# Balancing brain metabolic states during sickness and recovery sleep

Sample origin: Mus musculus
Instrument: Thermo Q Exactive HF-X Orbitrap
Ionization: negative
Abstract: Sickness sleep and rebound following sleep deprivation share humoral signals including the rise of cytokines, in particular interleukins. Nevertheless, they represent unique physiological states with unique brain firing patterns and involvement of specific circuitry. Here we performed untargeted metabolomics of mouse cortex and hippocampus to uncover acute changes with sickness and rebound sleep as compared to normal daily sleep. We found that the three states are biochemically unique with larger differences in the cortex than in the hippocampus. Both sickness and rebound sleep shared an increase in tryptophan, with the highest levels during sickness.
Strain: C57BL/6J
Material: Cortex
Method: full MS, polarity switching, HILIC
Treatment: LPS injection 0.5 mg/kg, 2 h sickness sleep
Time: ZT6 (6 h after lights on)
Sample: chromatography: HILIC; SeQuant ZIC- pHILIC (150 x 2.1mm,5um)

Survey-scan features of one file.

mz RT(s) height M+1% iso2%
302.101 516 2.8e5 - -
78.959 517 2.6e6 - -
124.004 517 1.8e6 - -
152.996 517 1.0e6 - -
242.080 517 7.5e5 - -
74.991 517 2.9e5 - -
89.024 518 1.2e6 - -
123.982 518 6.8e5 - -
254.034 518 3.8e5 - -
157.123 520 4.5e6 - -
195.051 520 1.9e6 - -
505.106 520 4.0e5 - -
387.165 521 2.7e6 13 -
603.159 521 3.3e5 - -
471.070 522 4.5e6 16 -
138.020 522 3.7e6 - -
166.994 522 1.3e6 - -
111.009 522 9.1e5 - -
255.077 522 3.7e5 - -
94.990 522 2.9e5 - -
228.081 522 2.7e5 - -
130.074 523 1.1e6 - -
386.146 523 4.6e5 - -
96.970 524 2.0e6 - -
78.959 524 1.9e6 - -
202.072 524 1.3e6 - -
125.018 524 1.1e6 - -
346.034 524 3.6e5 - -
346.044 525 2.3e6 - -
392.201 525 2.0e6 14 -
131.059 525 2.0e6 - -
477.125 525 1.8e6 12 -
608.195 525 1.3e6 21 -
346.000 525 8.8e5 18 -
96.020 525 7.6e5 - -
97.028 525 2.9e5 - -
92.047 526 8.9e5 - -
739.265 526 4.4e5 - -
654.341 526 3.5e5 - -
121.029 527 4.4e6 - -
219.175 527 4.2e6 - -
693.120 527 3.9e6 28 6
86.515 527 2.7e6 - -
87.009 527 2.3e6 5 -
86.516 527 2.2e6 - -
84.009 527 1.6e6 - -
86.766 527 3.3e5 - -
211.001 527 2.7e5 - -
664.118 528 1.2e6 25 -
331.555 528 9.8e5 33 -
253.131 528 4.6e5 - -
283.113 528 4.4e5 - -
341.150 528 4.4e5 - -
242.055 528 4.3e5 - -
249.055 528 4.0e5 - -
101.061 530 4.3e6 - -
145.062 530 1.1e6 - -
115.040 530 1.0e6 - -
458.048 530 6.7e5 - -
126.031 530 4.0e5 - -
145.051 530 3.1e5 - -
93.034 531 4.2e6 - -
147.030 531 4.0e6 - -
153.036 531 6.2e5 - -
424.033 531 4.6e5 - -
166.051 531 3.0e5 - -
793.172 532 4.0e5 - -
161.045 533 4.2e6 - -
87.045 533 3.4e6 - -
653.140 533 3.3e6 18 -
135.045 533 3.6e5 - -
138.020 534 3.7e6 - -
143.108 534 3.6e6 - -
418.069 534 9.8e5 - -
106.041 534 7.3e5 - -
207.102 534 3.3e5 - -
498.103 534 3.3e5 - -
215.115 534 3.0e5 - -
129.092 535 2.5e6 - -
135.541 535 7.5e5 - -
302.099 535 3.7e5 - -
262.086 535 2.9e5 - -
101.061 536 4.3e6 - -
112.051 536 2.6e6 - -
153.532 536 1.9e6 11 -
254.078 536 1.8e6 14 -
288.066 536 1.8e6 14 -
431.091 536 1.3e6 - -
228.099 536 9.7e5 - -
76.970 536 6.8e5 - -
177.034 536 6.6e5 - -
160.007 536 6.3e5 - -
129.541 536 5.4e5 - -
260.089 536 4.2e5 - -
242.078 536 3.7e5 - -
185.057 536 3.3e5 - -
153.067 536 3.3e5 - -
135.015 536 2.7e5 - -
613.161 537 3.5e6 20 9
87.045 537 3.3e6 - -
